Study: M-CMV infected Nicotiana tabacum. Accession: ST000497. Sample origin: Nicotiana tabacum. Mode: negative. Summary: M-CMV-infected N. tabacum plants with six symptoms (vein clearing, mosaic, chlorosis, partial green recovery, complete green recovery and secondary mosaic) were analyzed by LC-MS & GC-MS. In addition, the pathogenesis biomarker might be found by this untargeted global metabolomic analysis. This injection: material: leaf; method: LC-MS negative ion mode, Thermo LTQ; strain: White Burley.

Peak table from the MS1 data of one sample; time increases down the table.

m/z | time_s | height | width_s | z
578.3 | 337 | 4.0e3 | 3 | 1
437.5 | 337 | 3.5e3 | 3 | -
720.8 | 337 | 3.4e3 | 16 | -
439.6 | 337 | 2.8e3 | 5 | -
429.0 | 337 | 2.6e3 | 3 | -
606.8 | 337 | 2.0e3 | 10 | -
899.5 | 337 | 1.4e3 | 3 | -
335.4 | 337 | 1.3e3 | 4 | -
501.5 | 337 | 1.0e3 | 4 | -
207.2 | 337 | 8.2e2 | 4 | -
717.0 | 337 | 4.1e3 | 6 | -
701.8 | 337 | 3.5e3 | 13 | -
703.7 | 337 | 2.5e3 | 5 | -
588.7 | 337 | 2.4e3 | 2 | 1
836.8 | 337 | 2.4e3 | 2 | -
457.6 | 337 | 1.9e3 | 4 | -
225.2 | 337 | 1.5e3 | 8 | -
527.6 | 337 | 1.0e3 | 2 | -
682.8 | 338 | 4.0e3 | 8 | -
360.5 | 338 | 3.9e3 | 6 | -
263.4 | 338 | 3.3e3 | 3 | -
783.7 | 338 | 3.1e3 | 4 | -
538.6 | 338 | 2.0e3 | 9 | -
223.2 | 338 | 1.7e3 | 9 | -
116.0 | 338 | 1.5e3 | 3 | -
723.8 | 338 | 1.5e3 | 3 | -
852.8 | 338 | 1.2e3 | 7 | -
471.4 | 338 | 3.7e3 | 3 | -
443.4 | 338 | 3.5e3 | 4 | -
636.4 | 338 | 3.4e3 | 2 | -
740.7 | 338 | 3.0e3 | 6 | -
926.7 | 338 | 2.9e3 | 5 | -
594.8 | 338 | 2.4e3 | 4 | -
674.8 | 338 | 2.1e3 | 5 | -
643.7 | 338 | 1.8e3 | 10 | -
617.6 | 338 | 1.8e3 | 3 | -
913.1 | 338 | 1.7e3 | 4 | -
625.0 | 338 | 1.5e3 | 3 | -
906.9 | 338 | 1.4e3 | 4 | -
609.6 | 338 | 1.4e3 | 10 | -
539.6 | 338 | 1.3e3 | 4 | -
567.5 | 338 | 1.3e3 | 4 | -
618.8 | 338 | 1.2e3 | 8 | -
575.7 | 338 | 1.1e3 | 4 | -
654.8 | 339 | 3.9e3 | 4 | -
787.6 | 339 | 1.6e3 | 3 | -
409.0 | 339 | 1.5e3 | 2 | -
730.8 | 339 | 1.4e3 | 5 | -
573.6 | 339 | 1.0e3 | 5 | -
557.5 | 339 | 8.9e2 | 7 | -
307.4 | 339 | 3.1e3 | 3 | -
168.2 | 339 | 1.4e3 | 8 | -
440.5 | 339 | 1.4e3 | 7 | -
211.2 | 339 | 1.1e3 | 5 | -
796.5 | 340 | 2.6e3 | 6 | -
672.8 | 340 | 1.6e3 | 6 | -
409.8 | 340 | 1.2e3 | 2 | -
927.6 | 340 | 1.2e3 | 2 | -
855.8 | 340 | 3.2e3 | 2 | 1
291.4 | 340 | 2.9e3 | 3 | -
296.4 | 340 | 2.4e3 | 3 | -
378.9 | 340 | 2.2e3 | 2 | -
794.7 | 340 | 2.1e3 | 8 | -
921.0 | 340 | 2.0e3 | 7 | -
689.8 | 340 | 1.7e3 | 4 | -
995.3 | 340 | 1.7e3 | 5 | -
435.6 | 340 | 1.3e3 | 8 | -
910.3 | 340 | 1.3e3 | 3 | -
803.0 | 340 | 1.2e3 | 4 | -
810.7 | 340 | 1.1e3 | 3 | -
462.5 | 340 | 1.0e3 | 6 | -
879.6 | 340 | 9.9e2 | 3 | -
889.2 | 340 | 8.2e2 | 3 | -
864.3 | 341 | 3.3e3 | 8 | -
292.4 | 341 | 1.5e3 | 3 | -
407.5 | 341 | 1.4e3 | 10 | -
949.5 | 341 | 9.8e2 | 5 | -
735.8 | 341 | 9.4e2 | 3 | -
197.3 | 341 | 9.4e2 | 3 | -
580.5 | 341 | 1.8e3 | 3 | -
782.8 | 341 | 1.5e3 | 2 | -
979.4 | 341 | 1.5e3 | 7 | -
243.2 | 341 | 1.4e3 | 3 | -
781.1 | 341 | 1.4e3 | 3 | -
313.7 | 341 | 8.0e2 | 3 | -
488.7 | 341 | 7.5e2 | 3 | -
903.2 | 341 | 2.5e3 | 5 | -
678.7 | 341 | 2.2e3 | 3 | -
354.6 | 341 | 1.9e3 | 3 | -
483.3 | 341 | 1.2e3 | 3 | -
579.2 | 342 | 1.9e3 | 3 | -
867.4 | 342 | 1.6e3 | 5 | -
888.9 | 342 | 1.3e3 | 4 | -
968.7 | 342 | 1.2e3 | 2 | -
437.1 | 342 | 1.1e3 | 2 | -
958.8 | 342 | 8.2e2 | 5 | -
683.9 | 342 | 2.5e3 | 3 | -
144.4 | 342 | 2.4e3 | 3 | -
838.2 | 342 | 2.3e3 | 6 | -
823.7 | 342 | 1.9e3 | 11 | -
787.9 | 342 | 1.5e3 | 3 | -
947.6 | 342 | 1.2e3 | 5 | -
981.0 | 342 | 6.9e2 | 4 | -
815.4 | 343 | 4.1e3 | 8 | -
705.6 | 343 | 3.6e3 | 4 | -
595.2 | 343 | 3.4e3 | 4 | -
907.4 | 343 | 2.0e3 | 1 | -
648.9 | 343 | 1.9e3 | 14 | -
619.8 | 343 | 1.9e3 | 9 | -
882.4 | 343 | 6.8e2 | 2 | -
415.6 | 343 | 3.3e3 | 5 | -
264.4 | 343 | 2.8e3 | 3 | -
360.7 | 343 | 2.7e3 | 3 | -
535.5 | 343 | 1.7e3 | 4 | -
609.6 | 343 | 1.4e3 | 4 | -
496.5 | 343 | 1.1e3 | 6 | -
396.4 | 343 | 1.1e3 | 3 | -
328.6 | 344 | 4.0e3 | 6 | -
527.7 | 344 | 2.0e3 | 7 | -
607.7 | 344 | 1.2e3 | 5 | -
973.2 | 344 | 1.1e3 | 2 | -
552.8 | 344 | 1.0e3 | 7 | -
555.7 | 344 | 1.0e3 | 8 | -
201.3 | 344 | 7.6e2 | 5 | -
198.2 | 344 | 5.1e2 | 4 | -
525.5 | 344 | 3.9e3 | 2 | 1
868.2 | 344 | 3.1e3 | 2 | 1
575.5 | 344 | 1.3e3 | 3 | -
280.5 | 344 | 1.3e3 | 2 | -
128.1 | 344 | 1.2e3 | 5 | -
169.1 | 344 | 9.7e2 | 9 | -
98.0 | 344 | 8.6e2 | 6 | -
427.5 | 344 | 8.0e2 | 3 | -
653.0 | 344 | 3.8e3 | 1 | -
416.5 | 344 | 3.7e3 | 3 | -
797.7 | 344 | 3.2e3 | 3 | -
952.7 | 344 | 3.0e3 | 5 | -
957.0 | 344 | 2.6e3 | 3 | 1
768.6 | 344 | 1.6e3 | 3 | -
674.8 | 345 | 2.7e3 | 9 | -
697.1 | 345 | 2.2e3 | 4 | -
739.7 | 345 | 1.4e3 | 2 | -
572.5 | 345 | 1.3e3 | 3 | -
929.4 | 345 | 1.2e3 | 5 | -
944.6 | 345 | 1.1e3 | 5 | -
880.3 | 345 | 9.9e2 | 2 | -
963.7 | 345 | 9.4e2 | 3 | -
443.5 | 345 | 2.8e3 | 3 | -
144.3 | 345 | 2.0e3 | 4 | -
272.5 | 345 | 1.3e3 | 3 | -
855.5 | 346 | 3.7e3 | 5 | -
602.6 | 346 | 2.2e3 | 3 | 1
769.7 | 346 | 2.2e3 | 7 | -
308.6 | 346 | 2.1e3 | 2 | -
600.6 | 346 | 2.0e3 | 3 | -
981.7 | 346 | 1.9e3 | 5 | -
695.8 | 346 | 1.6e3 | 4 | -
553.5 | 346 | 1.4e3 | 8 | -
852.3 | 346 | 9.6e2 | 3 | -
215.3 | 346 | 7.5e2 | 3 | -
601.8 | 346 | 3.2e3 | 2 | -
438.5 | 346 | 2.0e3 | 5 | -
599.7 | 346 | 1.7e3 | 4 | -
879.3 | 346 | 1.3e3 | 4 | -
439.3 | 346 | 1.3e3 | 5 | -
508.7 | 346 | 1.2e3 | 2 | -
291.5 | 346 | 6.8e2 | 2 | -
709.7 | 346 | 2.9e3 | 6 | -
842.4 | 346 | 2.5e3 | 3 | -
424.7 | 346 | 2.2e3 | 8 | -
822.7 | 346 | 2.0e3 | 2 | -
781.7 | 346 | 2.0e3 | 6 | -
294.4 | 346 | 1.7e3 | 4 | -
190.4 | 346 | 1.7e3 | 8 | -
947.8 | 346 | 1.2e3 | 3 | -
812.3 | 346 | 1.1e3 | 2 | -
591.3 | 346 | 6.6e2 | 2 | -
330.2 | 347 | 4.0e3 | 2 | -
877.8 | 347 | 3.1e3 | 3 | -
523.5 | 347 | 2.5e3 | 5 | 1
853.8 | 347 | 2.2e3 | 2 | -
298.5 | 347 | 1.6e3 | 3 | -
538.7 | 347 | 1.3e3 | 6 | -
323.3 | 347 | 1.1e3 | 6 | -
795.1 | 347 | 4.1e3 | 5 | -
685.7 | 347 | 3.4e3 | 3 | -
730.0 | 347 | 3.2e3 | 4 | -
933.6 | 347 | 1.8e3 | 3 | -
780.1 | 347 | 1.7e3 | 6 | -
617.6 | 347 | 1.3e3 | 4 | -
174.3 | 347 | 1.3e3 | 4 | -
726.6 | 347 | 1.3e3 | 5 | -
479.5 | 347 | 1.0e3 | 4 | -
511.5 | 347 | 8.6e2 | 3 | -
351.4 | 348 | 3.9e3 | 2 | -
841.9 | 348 | 3.9e3 | 2 | -
425.6 | 348 | 3.8e3 | 2 | 1
396.0 | 348 | 2.9e3 | 4 | -
683.8 | 348 | 2.9e3 | 7 | -
491.4 | 348 | 2.6e3 | 4 | -
114.1 | 348 | 2.5e3 | 5 | -
734.7 | 348 | 1.9e3 | 11 | -
554.6 | 348 | 1.9e3 | 6 | -
152.1 | 348 | 1.7e3 | 4 | -
225.2 | 348 | 1.6e3 | 7 | -
155.1 | 348 | 1.6e3 | 4 | -
810.7 | 348 | 1.6e3 | 4 | -
407.6 | 348 | 1.6e3 | 4 | -
770.8 | 348 | 1.6e3 | 4 | -
539.5 | 348 | 1.5e3 | 5 | -
168.2 | 348 | 1.4e3 | 5 | -
840.6 | 348 | 1.3e3 | 1 | -
643.7 | 348 | 1.3e3 | 4 | -
172.5 | 348 | 4.1e3 | 4 | -
394.3 | 348 | 4.0e3 | 2 | -
811.7 | 348 | 3.8e3 | 4 | 1
233.4 | 348 | 2.9e3 | 5 | -
955.8 | 348 | 2.9e3 | 3 | -
710.7 | 348 | 2.8e3 | 2 | -
901.5 | 348 | 2.1e3 | 6 | -
814.7 | 348 | 2.0e3 | 2 | -
736.7 | 348 | 1.9e3 | 4 | -
535.4 | 348 | 1.9e3 | 5 | -
805.6 | 348 | 1.8e3 | 5 | -
175.1 | 348 | 1.8e3 | 1 | -
314.5 | 348 | 1.7e3 | 5 | -
983.1 | 348 | 1.4e3 | 4 | -
189.2 | 348 | 1.4e3 | 4 | -
839.7 | 348 | 1.3e3 | 2 | -
250.4 | 348 | 1.2e3 | 4 | -
139.1 | 348 | 1.1e3 | 7 | -
608.8 | 348 | 1.1e3 | 4 | -
200.2 | 348 | 1.0e3 | 7 | -
132.3 | 348 | 9.8e2 | 3 | -
116.0 | 348 | 8.5e2 | 3 | -
562.7 | 349 | 3.4e3 | 2 | 1
806.6 | 349 | 2.5e3 | 4 | -
805.4 | 349 | 2.3e3 | 3 | -
729.0 | 349 | 2.0e3 | 5 | -
754.6 | 349 | 1.5e3 | 4 | -
540.4 | 349 | 1.5e3 | 4 | -
957.4 | 349 | 1.4e3 | 5 | -
932.0 | 349 | 1.4e3 | 6 | -
897.6 | 349 | 1.1e3 | 3 | 1
993.5 | 349 | 1.0e3 | 4 | -
707.8 | 349 | 9.7e2 | 4 | -
654.6 | 349 | 4.2e3 | 3 | -
537.5 | 349 | 3.8e3 | 3 | -
682.8 | 349 | 3.6e3 | 8 | -
451.6 | 349 | 3.0e3 | 4 | -
849.0 | 349 | 2.6e3 | 3 | -
651.7 | 349 | 2.4e3 | 9 | -
497.6 | 349 | 2.1e3 | 5 | -
771.5 | 349 | 2.1e3 | 3 | -
205.2 | 349 | 2.0e3 | 5 | -
474.6 | 349 | 1.9e3 | 12 | -
416.9 | 349 | 1.8e3 | 3 | -
301.3 | 349 | 1.7e3 | 6 | -
653.5 | 350 | 4.2e3 | 4 | -
643.2 | 350 | 3.3e3 | 4 | -
725.7 | 350 | 3.2e3 | 5 | -
782.7 | 350 | 2.9e3 | 8 | -
824.7 | 350 | 2.9e3 | 7 | -
392.7 | 350 | 2.7e3 | 4 | -
383.5 | 350 | 2.6e3 | 4 | -
675.5 | 350 | 2.5e3 | 3 | -
709.0 | 350 | 2.2e3 | 3 | -
959.4 | 350 | 1.8e3 | 5 | -
678.9 | 350 | 1.7e3 | 5 | -
906.7 | 350 | 1.2e3 | 6 | -
961.6 | 350 | 1.0e3 | 4 | -
820.8 | 350 | 3.3e3 | 2 | -
106.4 | 350 | 2.6e3 | 5 | -
370.4 | 350 | 2.0e3 | 4 | -
854.6 | 350 | 1.9e3 | 4 | -
865.4 | 350 | 1.8e3 | 8 | -
837.5 | 350 | 1.7e3 | 4 | -
902.9 | 350 | 1.7e3 | 3 | -
390.2 | 350 | 1.6e3 | 4 | -
188.2 | 350 | 1.4e3 | 4 | -
604.9 | 350 | 1.3e3 | 3 | -
393.5 | 351 | 4.3e3 | 5 | -
951.1 | 351 | 4.1e3 | 3 | 1
520.7 | 351 | 3.0e3 | 5 | -
441.4 | 351 | 2.5e3 | 1 | -
867.2 | 351 | 2.3e3 | 4 | -
465.5 | 351 | 1.5e3 | 3 | -
805.0 | 351 | 4.1e3 | 3 | -
395.5 | 351 | 3.5e3 | 10 | -
434.6 | 351 | 3.4e3 | 2 | -
597.7 | 351 | 3.0e3 | 2 | -
180.1 | 351 | 2.8e3 | 5 | -
691.5 | 351 | 2.7e3 | 3 | -
478.7 | 351 | 1.9e3 | 5 | -
265.3 | 351 | 1.6e3 | 4 | -
756.5 | 351 | 1.1e3 | 4 | -
455.3 | 351 | 1.0e3 | 6 | -
803.9 | 351 | 4.1e3 | 3 | -
811.0 | 351 | 2.2e3 | 9 | -
883.6 | 351 | 2.1e3 | 6 | -
294.3 | 351 | 2.1e3 | 5 | -
797.8 | 351 | 1.9e3 | 4 | -
449.5 | 351 | 1.6e3 | 10 | -
182.1 | 351 | 1.6e3 | 5 | -
270.5 | 351 | 1.5e3 | 8 | -
920.5 | 351 | 1.5e3 | 3 | -
968.5 | 351 | 1.5e3 | 5 | -
450.4 | 351 | 1.1e3 | 3 | -
693.2 | 351 | 9.2e2 | 3 | -
485.4 | 352 | 3.4e3 | 5 | -
420.6 | 352 | 3.2e3 | 6 | -
735.7 | 352 | 3.1e3 | 7 | -
783.7 | 352 | 3.1e3 | 8 | -
153.1 | 352 | 2.0e3 | 6 | -
837.1 | 352 | 1.7e3 | 4 | -
250.3 | 352 | 1.6e3 | 5 | -
415.4 | 352 | 1.4e3 | 4 | -
215.3 | 352 | 1.1e3 | 4 | -
965.5 | 352 | 1.0e3 | 7 | -
635.0 | 352 | 9.8e2 | 3 | -
864.3 | 352 | 3.5e3 | 7 | -
767.5 | 352 | 3.0e3 | 8 | -
343.5 | 352 | 2.7e3 | 7 | -
730.9 | 352 | 2.5e3 | 4 | -
685.3 | 352 | 2.4e3 | 4 | -
389.0 | 352 | 2.3e3 | 3 | -
893.2 | 352 | 2.2e3 | 3 | -
649.7 | 352 | 1.6e3 | 5 | -
577.6 | 352 | 1.4e3 | 11 | -
948.3 | 352 | 9.4e2 | 3 | -
235.2 | 352 | 9.1e2 | 6 | -
369.5 | 353 | 2.4e3 | 5 | -
545.6 | 353 | 1.3e3 | 3 | -
692.2 | 353 | 1.2e3 | 1 | -
337.5 | 353 | 1.1e3 | 4 | -
493.5 | 353 | 9.5e2 | 3 | -
334.5 | 353 | 3.9e3 | 8 | -
805.6 | 353 | 3.0e3 | 4 | -
652.8 | 353 | 2.5e3 | 4 | -
830.3 | 353 | 2.0e3 | 4 | -
226.3 | 353 | 1.9e3 | 6 | -
785.6 | 353 | 1.8e3 | 3 | -
571.7 | 353 | 1.4e3 | 4 | -
801.7 | 353 | 1.4e3 | 11 | -
307.4 | 353 | 1.2e3 | 7 | -
806.1 | 354 | 3.6e3 | 4 | -
781.7 | 354 | 3.4e3 | 3 | -
425.6 | 354 | 2.9e3 | 3 | 1
109.0 | 354 | 2.8e3 | 28 | -
828.9 | 354 | 2.6e3 | 3 | -
128.1 | 354 | 2.1e3 | 9 | -
610.9 | 354 | 2.0e3 | 13 | 1
546.7 | 354 | 1.8e3 | 5 | -
170.2 | 354 | 1.6e3 | 5 | -
463.6 | 354 | 1.6e3 | 8 | -
585.8 | 354 | 1.3e3 | 3 | -
905.9 | 354 | 1.0e3 | 7 | -
988.7 | 354 | 8.4e2 | 5 | -
595.6 | 354 | 2.5e3 | 23 | -
784.6 | 354 | 2.1e3 | 2 | -
382.8 | 354 | 2.1e3 | 4 | -
507.6 | 354 | 2.1e3 | 3 | -
827.9 | 354 | 2.0e3 | 4 | -
624.8 | 354 | 1.7e3 | 5 | -
969.4 | 354 | 1.3e3 | 4 | -
690.7 | 354 | 1.2e3 | 9 | -
868.3 | 355 | 2.7e3 | 5 | -
770.4 | 355 | 2.7e3 | 4 | -
771.6 | 355 | 2.4e3 | 2 | -
172.3 | 355 | 2.2e3 | 5 | -
523.6 | 355 | 1.6e3 | 12 | -
648.9 | 355 | 1.6e3 | 10 | -
125.0 | 355 | 1.5e3 | 9 | -
547.6 | 355 | 1.5e3 | 4 | -
221.2 | 355 | 1.4e3 | 4 | -
953.8 | 355 | 1.1e3 | 4 | -
486.5 | 355 | 1.0e3 | 4 | -
132.2 | 355 | 9.6e2 | 7 | -
677.2 | 355 | 8.4e2 | 3 | -
824.7 | 355 | 2.8e3 | 5 | -
381.6 | 355 | 2.6e3 | 4 | -
594.9 | 355 | 2.5e3 | 5 | -
529.5 | 355 | 2.2e3 | 6 | -
407.2 | 355 | 2.2e3 | 5 | -
609.6 | 355 | 1.8e3 | 11 | -
443.5 | 355 | 1.8e3 | 5 | -
643.5 | 355 | 1.7e3 | 3 | -
607.5 | 355 | 1.3e3 | 5 | -
551.6 | 355 | 1.2e3 | 8 | -
211.2 | 355 | 1.2e3 | 12 | -
555.6 | 355 | 3.0e3 | 4 | -
694.9 | 355 | 3.0e3 | 8 | -
625.6 | 355 | 2.8e3 | 5 | -
536.6 | 355 | 2.7e3 | 8 | -
228.5 | 355 | 1.8e3 | 4 | -
407.5 | 355 | 1.7e3 | 16 | -
754.7 | 355 | 1.7e3 | 9 | -
640.9 | 355 | 1.4e3 | 3 | -
968.7 | 355 | 1.0e3 | 8 | -
106.3 | 356 | 3.9e3 | 7 | -
